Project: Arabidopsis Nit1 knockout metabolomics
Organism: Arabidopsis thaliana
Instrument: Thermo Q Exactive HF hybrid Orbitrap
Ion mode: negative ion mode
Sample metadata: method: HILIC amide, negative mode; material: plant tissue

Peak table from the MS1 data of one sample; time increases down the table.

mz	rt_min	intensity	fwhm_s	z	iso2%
63.9912	1.97	1.1e6	2	-	-
444.0786	1.97	6.4e5	15	1	-
221.8744	1.97	5.0e5	8	-	-
324.0575	1.97	4.2e5	4	-	-
136.8906	1.97	3.1e5	7	-	-
852.2590	1.99	7.6e5	7	-	-
383.0738	1.99	3.7e5	4	1	-
402.0715	1.99	3.0e5	6	-	-
371.0592	1.99	2.9e5	3	-	-
448.1829	1.99	2.7e5	3	1	-
91.0024	2.00	1.8e6	4	-	-
119.0339	2.02	2.4e5	4	-	-
463.1464	2.03	1.8e6	5	1	-
236.0048	2.03	9.6e5	17	-	-
165.0397	2.03	5.8e5	5	-	-
385.0751	2.03	4.9e5	4	-	-
367.0786	2.03	4.3e5	12	1	-
853.2619	2.03	3.0e5	7	-	-
327.0144	2.03	2.5e5	4	-	-
101.0232	2.04	8.7e5	5	-	-
145.0497	2.04	3.4e5	3	-	-
431.0777	2.04	3.3e5	4	1	-
297.9380	2.04	2.7e5	5	-	-
71.0125	2.04	2.2e5	4	-	-
63.9913	2.05	3.5e6	5	-	-
442.0930	2.05	1.4e6	8	1	-
360.0942	2.05	3.8e5	6	-	-
91.0025	2.06	1.5e6	6	-	-
103.9190	2.07	2.4e5	2	-	-
276.8681	2.07	2.7e5	2	-	-
260.8976	2.07	2.2e5	3	-	-
432.1880	2.08	1.9e6	6	-	-
151.0061	2.08	5.2e5	3	-	-
362.0735	2.08	2.9e5	4	-	-
369.0943	2.09	3.6e5	4	-	-
61.3982	2.11	4.7e5	3	-	-
62.5835	2.11	4.7e5	2	-	-
433.1914	2.11	4.1e5	6	-	-
374.0588	2.11	7.8e5	4	-	-
61.5801	2.11	4.3e5	2	-	-
62.3973	2.11	4.0e5	2	-	-
336.8796	2.11	3.2e5	10	-	-
163.9112	2.11	2.8e5	5	-	-
389.0699	2.11	2.2e5	2	-	-
408.1518	2.12	5.6e5	5	-	-
415.0999	2.13	1.3e6	4	-	-
430.1723	2.13	9.4e5	5	-	-
165.0186	2.13	6.2e5	5	-	-
239.0925	2.13	5.8e5	2	-	-
322.0418	2.16	8.3e5	5	-	-
254.0155	2.16	6.3e5	15	-	-
325.9327	2.16	5.4e5	2	-	-
282.0103	2.16	4.8e5	3	-	-
99.0076	2.16	3.7e5	4	-	-
541.1401	2.16	3.0e5	6	-	-
147.0289	2.17	2.9e6	7	-	-
346.0782	2.17	1.3e6	5	-	-
112.0456	2.17	3.5e5	3	-	-
231.9434	2.17	3.0e5	7	-	-
262.9373	2.17	2.7e5	3	-	-
61.3952	2.18	8.9e5	7	-	-
62.5874	2.18	8.9e5	4	-	-
247.8927	2.18	3.1e5	3	-	-
431.1927	2.19	6.6e5	5	-	-
340.0897	2.19	3.7e5	4	-	-
89.0231	2.21	3.0e5	4	-	-
250.8919	2.22	2.1e6	3	-	-
159.8860	2.22	1.9e6	4	-	-
161.8837	2.22	1.1e6	4	-	-
359.0782	2.22	5.0e5	4	-	-
132.8668	2.22	3.4e5	2	-	-
155.8732	2.22	3.0e5	2	-	-
237.0364	2.23	2.6e6	8	-	-
188.9034	2.23	2.3e6	3	-	-
383.0737	2.23	2.2e6	4	1	-
432.1876	2.23	1.8e6	6	-	-
175.0241	2.23	1.0e6	3	-	-
444.0787	2.23	1.0e6	5	-	-
367.0785	2.23	8.7e5	4	-	-
254.0155	2.23	7.4e5	2	-	-
460.1321	2.23	3.8e5	6	-	-
161.9088	2.23	2.2e5	10	-	-
577.1573	2.25	4.0e5	5	-	-
182.8925	2.25	3.4e5	4	-	-
84.0079	2.27	1.1e6	7	-	-
61.3966	2.27	8.5e5	7	-	-
640.1531	2.27	4.8e5	7	-	-
313.0538	2.27	3.0e5	3	-	-
87.0075	2.28	2.5e6	12	-	-
448.1102	2.28	1.6e6	11	-	-
115.9196	2.28	1.2e6	34	-	-
420.1518	2.28	1.1e6	3	-	-
116.9275	2.28	9.0e5	9	-	-
461.0876	2.28	8.4e5	4	-	-
61.5804	2.28	7.5e5	7	-	-
403.0853	2.28	7.1e5	6	-	-
62.3974	2.28	7.1e5	9	-	-
446.1673	2.28	5.3e5	5	-	-
231.9433	2.28	3.9e5	3	-	-
161.9165	2.28	2.3e5	14	-	-
61.5798	2.29	3.0e5	7	-	-
449.1139	2.32	4.1e5	5	-	-
388.0746	2.33	2.0e6	4	-	-
396.1054	2.33	1.7e6	3	1	-
265.9122	2.33	1.4e6	10	-	-
431.0771	2.33	1.1e6	4	-	-
61.3982	2.33	9.3e5	7	-	-
61.7245	2.33	3.5e5	3	-	-
349.0868	2.36	7.0e5	6	-	-
415.0820	2.38	2.5e6	7	-	-
293.1670	2.39	6.9e5	3	-	-
445.0932	2.39	1.1e6	5	-	-
254.0157	2.39	5.1e5	4	-	-
283.0244	2.39	2.3e5	7	-	-
61.4002	2.40	1.0e6	7	-	-
406.0998	2.40	8.8e5	5	-	-
236.0048	2.40	6.4e5	7	-	-
416.0853	2.40	2.5e5	6	-	-
61.7252	2.41	5.5e5	3	-	-
446.1672	2.42	4.9e5	4	-	-
200.0197	2.43	8.6e5	3	-	-
424.1370	2.43	4.8e5	5	-	-
182.0452	2.44	5.7e5	3	-	-
480.1364	2.45	2.2e6	6	1	-
432.1878	2.48	6.2e5	2	-	-
61.7258	2.48	5.5e5	6	-	-
159.9184	2.48	5.3e5	5	-	-
62.2497	2.49	5.8e5	4	-	-
336.8795	2.49	2.7e5	8	-	-
322.0419	2.51	2.3e5	3	-	-
62.5837	2.52	1.2e6	2	-	-
286.8969	2.52	1.1e6	21	-	-
173.9253	2.52	2.3e5	4	-	-
61.5811	2.53	4.5e5	3	-	-
461.0878	2.54	2.1e6	5	1	-
263.0159	2.60	2.3e6	46	-	-
62.5878	2.60	1.9e6	2	-	-
61.3948	2.60	1.8e6	3	-	-
431.0769	2.60	1.5e6	7	-	-
116.9274	2.60	1.3e6	5	-	-
195.0519	2.60	1.0e6	3	-	-
159.8861	2.60	1.0e6	3	-	-
254.0155	2.60	5.5e5	3	-	-
163.9113	2.60	3.0e5	5	-	-
276.8681	2.60	3.0e5	3	-	-
103.9190	2.62	1.4e6	5	-	-
115.9196	2.62	1.1e6	4	-	-
283.0245	2.62	6.3e5	4	-	-
269.9431	2.64	8.9e5	4	-	-
387.0873	2.65	9.9e5	5	-	-
446.1673	2.65	8.3e5	4	-	-
282.9025	2.65	8.2e5	6	-	-
250.8918	2.65	6.7e5	3	-	-
200.0196	2.65	7.1e5	3	-	-
61.5795	2.66	8.7e5	5	-	-
276.8681	2.69	5.0e5	2	-	-
61.5805	2.70	1.1e6	4	-	-
61.3965	2.70	1.8e6	10	-	-
62.5842	2.70	1.7e6	12	-	-
62.3974	2.70	1.2e6	6	-	-
420.1516	2.72	2.5e5	3	-	-
448.1832	2.75	1.0e6	3	-	-
412.0827	2.75	1.6e6	6	-	-
61.5815	2.75	8.4e5	4	-	-
444.0786	2.76	3.0e5	10	-	-
231.9433	2.76	2.4e5	4	-	-
248.8937	2.77	1.0e6	4	-	-
144.9225	2.77	3.3e5	4	-	-
162.9129	2.78	1.3e6	2	-	-
286.8969	2.78	1.2e6	8	-	-
116.9274	2.78	1.1e6	4	-	-
159.9183	2.78	8.8e5	2	-	-
61.3984	2.78	1.4e6	5	-	-
61.9828	2.80	2.8e6	2	-	-
61.4000	2.82	1.3e6	4	-	-
144.9225	2.83	2.6e5	2	-	-
303.8870	2.83	2.1e6	18	-	-
324.0577	2.83	1.6e6	4	-	-
265.9123	2.83	1.4e6	4	-	-
282.9024	2.83	7.0e5	4	-	-
110.9746	2.83	3.4e5	24	-	-
406.0994	2.83	2.6e5	3	-	-
250.8918	2.83	2.4e5	3	-	-
247.8924	2.84	7.9e5	5	-	-
276.8679	2.84	3.0e5	3	-	-
242.8995	2.85	1.1e6	4	-	-
200.0196	2.85	7.8e5	5	-	-
61.7255	2.86	8.0e5	4	-	-
62.2502	2.86	7.2e5	8	-	-
134.8936	2.86	2.2e5	3	-	-
442.0931	2.86	9.8e5	7	-	-
415.0822	2.86	7.9e5	4	-	-
197.9060	2.86	6.8e5	4	-	-
159.8860	2.86	3.7e5	6	-	-
239.9160	2.86	3.4e5	9	-	-
62.3969	2.88	7.9e5	2	-	-
195.9004	2.88	3.5e5	5	-	-
61.5797	2.90	8.8e5	5	-	-
62.3987	2.90	8.8e5	3	-	-
357.1558	2.91	1.7e6	5	-	-
175.0241	2.91	1.7e6	5	-	-
61.3960	2.91	2.1e6	5	-	-
408.0421	2.91	8.0e5	3	-	-
60.4753	2.91	3.5e5	14	-	-
61.8529	2.94	3.1e6	2	-	-
385.1143	2.96	2.4e6	7	-	-
112.0274	2.96	1.4e6	5	-	-
175.0241	2.96	1.4e6	2	-	-
345.0466	2.96	9.3e5	3	-	-
112.0297	2.96	7.3e5	6	-	-
61.4204	2.96	3.4e5	7	-	-
62.3875	2.98	3.5e5	8	-	-
61.3955	2.99	1.9e6	2	-	-
335.0735	3.00	6.9e5	4	-	-
265.9122	3.00	1.3e6	3	-	-
461.0878	3.00	6.0e5	2	-	-
62.5615	3.00	3.7e5	6	-	-
241.9677	3.00	2.8e5	6	-	-
582.1836	3.01	2.6e6	5	1	-
162.9130	3.01	1.1e6	5	-	-
254.0155	3.01	6.6e5	8	-	-
212.0747	3.02	1.1e6	3	-	-
188.9033	3.03	1.1e6	2	-	-
115.9196	3.03	1.1e6	3	-	-
287.0411	3.03	8.1e5	7	-	-
164.9373	3.03	6.4e5	4	-	-
241.8296	3.03	3.1e5	8	-	-
257.8941	3.05	3.5e5	8	-	-
61.3955	3.06	2.0e6	6	-	-
211.9209	3.07	2.7e5	6	-	-
237.1402	3.09	2.5e6	3	-	-
286.8969	3.09	1.1e6	4	-	-
560.2752	3.10	1.5e6	3	-	-
207.9181	3.11	3.7e5	5	-	-
214.8797	3.12	5.8e5	2	-	-
100.9324	3.13	9.7e5	2	-	-
239.9158	3.13	5.9e5	10	-	-
62.5871	3.13	2.3e6	3	-	-
240.0361	3.13	1.6e6	6	-	-
248.8937	3.14	6.7e5	9	-	-
62.5615	3.16	4.1e5	8	-	-
61.5902	3.16	3.2e5	5	-	-
241.8295	3.18	3.3e5	3	-	-
203.0193	3.20	2.1e6	4	-	-
61.4203	3.20	3.5e5	7	-	-
403.0854	3.21	1.1e6	2	-	-
263.0159	3.21	1.0e6	8	-	-
162.9129	3.21	8.7e5	8	-	-
265.9122	3.22	1.3e6	4	-	-
116.9274	3.22	9.8e5	4	-	-
257.8941	3.22	7.2e5	2	-	-
61.3955	3.23	2.1e6	8	-	-
61.5790	3.23	7.6e5	10	-	-
276.8679	3.23	3.7e5	8	-	-
464.1780	3.23	2.4e5	4	-	-
196.9061	3.24	5.7e5	6	-	-
207.9182	3.24	3.1e5	6	-	-
211.0244	3.25	2.6e6	6	-	-
62.5871	3.26	2.2e6	7	-	-
212.0044	3.26	8.3e5	8	-	-
144.9225	3.26	7.2e5	4	-	-
211.9209	3.26	3.9e5	6	-	-
159.9183	3.27	3.1e5	7	-	-
218.1032	3.30	2.2e6	6	-	-
61.3950	3.35	2.5e6	18	-	-
408.0422	3.35	1.1e6	5	-	-
175.0241	3.38	2.4e6	6	-	-
345.0467	3.38	1.5e6	4	-	-
112.0275	3.38	4.3e5	5	-	-
207.9185	3.38	3.3e5	5	-	-
287.0412	3.38	3.3e5	12	-	-
62.3875	3.38	3.7e5	10	-	-
385.1144	3.39	9.0e5	3	-	-
242.8994	3.40	2.1e6	8	-	-
239.9159	3.40	1.2e6	5	-	-
211.9209	3.40	6.6e5	10	-	-
257.8940	3.40	3.6e5	4	-	-
276.8680	3.42	4.1e5	15	-	-
214.8798	3.42	3.7e5	7	-	-
241.9674	3.43	3.1e5	2	-	-
124.9829	3.43	3.5e6	18	-	-
193.9102	3.43	2.4e6	7	-	-
116.9274	3.43	9.6e5	4	-	-
230.0128	3.43	8.0e5	4	-	-
403.0855	3.48	2.2e6	8	-	-
340.0523	3.50	3.3e5	4	-	-
62.5873	3.52	2.5e6	13	-	-
61.3951	3.52	2.5e6	7	-	-
199.9016	3.52	7.2e5	4	-	-
239.9160	3.52	1.0e6	3	-	-
128.0342	3.55	2.9e6	30	-	-
60.4744	3.55	1.2e6	25	-	-
582.1836	3.56	8.0e5	2	-	-
149.9121	3.60	2.7e6	5	-	-
282.9025	3.60	9.4e5	4	-	-
162.9129	3.60	9.4e5	4	-	-
115.9196	3.60	8.4e5	5	-	-
188.9035	3.60	7.2e5	4	-	-
62.3876	3.60	3.4e5	3	-	-
116.9274	3.60	1.2e6	6	-	-
60.4754	3.60	6.6e5	3	-	-
241.9681	3.60	4.3e5	7	-	-
244.8969	3.60	3.5e5	7	-	-
62.5614	3.62	3.5e5	4	-	-
61.3951	3.62	2.4e6	6	-	-
257.8940	3.62	1.2e6	3	-	-
207.9182	3.62	9.9e5	2	-	-
385.0892	3.62	7.7e5	3	-	-
412.1829	3.62	7.5e5	12	-	-
164.9373	3.62	7.1e5	4	-	-
248.8937	3.62	3.5e5	5	-	-
62.5878	3.63	2.2e6	2	-	-
196.9061	3.63	4.2e5	5	-	-
205.9138	3.64	2.3e6	3	-	-
211.9007	3.64	1.8e6	2	-	-
186.9052	3.64	1.1e6	2	-	-
248.9326	3.64	1.1e6	2	-	-
247.8925	3.64	9.8e5	4	-	-
182.0452	3.64	2.8e6	2	-	-
289.0206	3.64	3.2e5	2	-	-
309.1017	3.65	3.2e6	2	-	-
315.0727	3.65	1.9e6	1	-	-
281.0702	3.65	1.4e6	2	-	-
741.4734	3.65	1.3e6	2	-	-
179.0014	3.65	8.2e5	1	-	-
237.0227	3.65	7.1e5	1	-	-
91.0023	3.65	6.4e5	4	-	-
200.0196	3.65	5.8e5	36	-	-
241.8286	3.65	3.1e5	3	-	-
100.9324	3.66	1.4e6	2	-	-
263.0159	3.66	1.2e6	15	-	-
115.0025	3.66	1.0e6	2	-	-
743.4873	3.66	4.2e5	3	-	-
249.8489	3.67	9.0e5	3	-	-
224.9086	3.67	5.0e5	8	-	-
340.0524	3.67	3.2e5	5	-	-
237.0082	3.67	2.1e5	19	-	-
221.0455	3.67	2.1e5	3	-	-
114.0185	3.67	9.0e5	12	-	-
129.0376	3.67	8.9e5	18	-	-
132.8668	3.67	5.3e5	2	-	-
134.8936	3.67	4.7e5	8	-	-
251.8461	3.67	3.7e5	5	-	-
133.0132	3.67	2.7e5	20	-	-
100.0028	3.68	2.5e6	3	1	-
212.8843	3.68	7.5e5	11	-	-
222.8297	3.69	1.7e6	9	-	-
168.8863	3.69	1.5e6	11	-	-
207.8364	3.69	3.4e5	11	-	-
89.0232	3.70	3.3e6	2	-	-
224.8267	3.70	1.5e6	12	-	-
170.8834	3.70	4.9e5	12	-	-
226.8238	3.70	4.7e5	15	-	-
248.9219	3.70	4.7e5	17	-	-
122.8929	3.70	3.7e5	11	-	-
224.8686	3.70	3.5e5	17	-	-
263.9999	3.70	3.2e5	11	-	-
282.0106	3.70	3.0e5	12	-	-
129.0183	3.70	9.7e5	4	-	-
132.8668	3.70	7.3e5	3	-	-
125.8720	3.70	4.1e5	13	-	-
300.0213	3.70	3.7e5	14	-	-
238.8846	3.70	3.1e5	10	-	-
163.9280	3.70	2.2e5	11	-	-
226.8657	3.70	2.2e5	17	-	-
385.1144	3.71	5.0e5	10	-	-
205.8393	3.71	3.5e5	11	-	-
596.1632	3.71	2.2e5	9	1	-
100.0028	3.76	2.0e6	3	-	-
132.8668	3.77	8.1e5	3	-	-
101.0232	3.77	4.4e5	9	-	-
193.8151	3.77	4.4e5	17	-	-
213.8888	3.77	3.7e5	12	-	-
209.0664	3.77	3.6e5	32	-	-
133.0657	3.77	3.0e5	9	-	-
105.0182	3.77	2.7e5	13	-	-
104.0341	3.77	2.1e5	12	-	-
129.0182	3.77	1.4e6	4	-	-
201.8016	3.77	7.4e5	29	-	-
152.0344	3.77	3.4e5	21	-	-
163.0604	3.77	2.8e5	31	-	-
215.8860	3.77	2.6e5	12	-	-
189.8575	3.78	2.9e6	33	-	-
91.0025	3.78	2.0e6	15	-	-
179.8398	3.78	2.2e5	12	-	-
128.0091	3.79	1.4e6	8	-	-
100.0029	3.81	1.7e6	2	-	-
142.9976	3.81	1.7e6	16	-	-
498.1413	3.81	5.3e5	14	1	-
344.0990	3.81	3.6e5	9	-	-
128.0091	3.83	1.1e6	3	-	-
132.8668	3.83	7.8e5	2	-	-
114.0185	3.83	6.3e5	4	-	-
185.8651	3.84	3.2e5	32	-	-
129.0183	3.86	1.5e6	12	-	-
100.9324	3.86	1.4e6	8	-	-
118.0215	3.86	8.5e5	2	-	-
309.1194	3.86	2.8e5	8	-	-
431.1927	3.87	6.9e5	10	1	-
115.9196	3.87	3.6e5	7	-	-
